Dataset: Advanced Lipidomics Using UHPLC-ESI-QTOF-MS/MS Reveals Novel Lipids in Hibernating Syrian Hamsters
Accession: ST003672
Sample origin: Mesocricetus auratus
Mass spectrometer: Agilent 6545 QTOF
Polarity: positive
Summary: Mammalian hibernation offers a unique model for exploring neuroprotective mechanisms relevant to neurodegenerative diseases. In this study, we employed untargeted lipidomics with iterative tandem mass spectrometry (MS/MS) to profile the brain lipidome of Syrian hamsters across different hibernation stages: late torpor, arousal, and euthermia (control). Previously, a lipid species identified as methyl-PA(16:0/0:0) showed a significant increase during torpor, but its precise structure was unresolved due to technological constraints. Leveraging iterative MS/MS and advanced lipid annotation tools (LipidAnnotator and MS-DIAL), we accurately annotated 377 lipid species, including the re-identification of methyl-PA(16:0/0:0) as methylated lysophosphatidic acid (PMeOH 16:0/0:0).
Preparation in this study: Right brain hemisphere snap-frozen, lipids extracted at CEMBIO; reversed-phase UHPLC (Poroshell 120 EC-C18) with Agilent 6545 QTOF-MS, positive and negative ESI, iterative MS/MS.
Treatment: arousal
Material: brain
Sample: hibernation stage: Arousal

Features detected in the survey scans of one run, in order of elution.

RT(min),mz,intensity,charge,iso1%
2.30,333.333,6.5e2,-,-
2.30,574.314,6.4e2,-,-
2.30,488.324,6.0e2,-,-
2.30,342.265,5.7e2,-,-
2.32,223.064,3.3e3,1,24
2.32,478.292,3.1e3,1,36
2.32,496.420,2.5e3,1,33
2.32,281.050,9.9e2,-,-
2.32,317.247,8.5e2,-,-
2.32,455.349,6.4e2,-,-
2.34,433.317,1.1e3,-,-
2.34,493.291,7.1e2,-,-
2.34,500.275,6.6e2,-,-
2.35,388.317,2.9e3,-,-
2.35,332.330,2.3e3,-,-
2.35,546.356,6.1e2,-,-
2.35,144.102,5.2e2,-,-
2.37,491.370,1.3e3,1,38
2.37,508.339,1.1e3,-,-
2.37,570.354,7.3e2,-,-
2.37,171.156,5.2e2,-,-
2.39,383.329,5.3e2,-,-
2.40,435.287,2.2e3,-,-
2.40,355.368,1.6e3,-,-
2.40,407.256,1.3e3,-,-
2.40,377.235,1.2e3,-,-
2.40,368.316,9.3e2,-,-
2.40,172.097,5.5e2,-,-
2.42,518.321,3.4e3,1,32
2.42,455.214,3.3e3,1,28
2.42,346.274,3.3e3,-,-
2.42,395.304,2.1e3,-,-
2.42,367.199,1.7e3,-,-
2.42,554.393,1.6e3,-,-
2.42,409.321,1.6e3,-,-
2.42,479.175,1.5e3,-,-
2.42,458.189,1.2e3,-,-
2.42,493.170,1.0e3,-,-
2.42,499.176,1.0e3,-,-
2.42,449.197,1.0e3,-,-
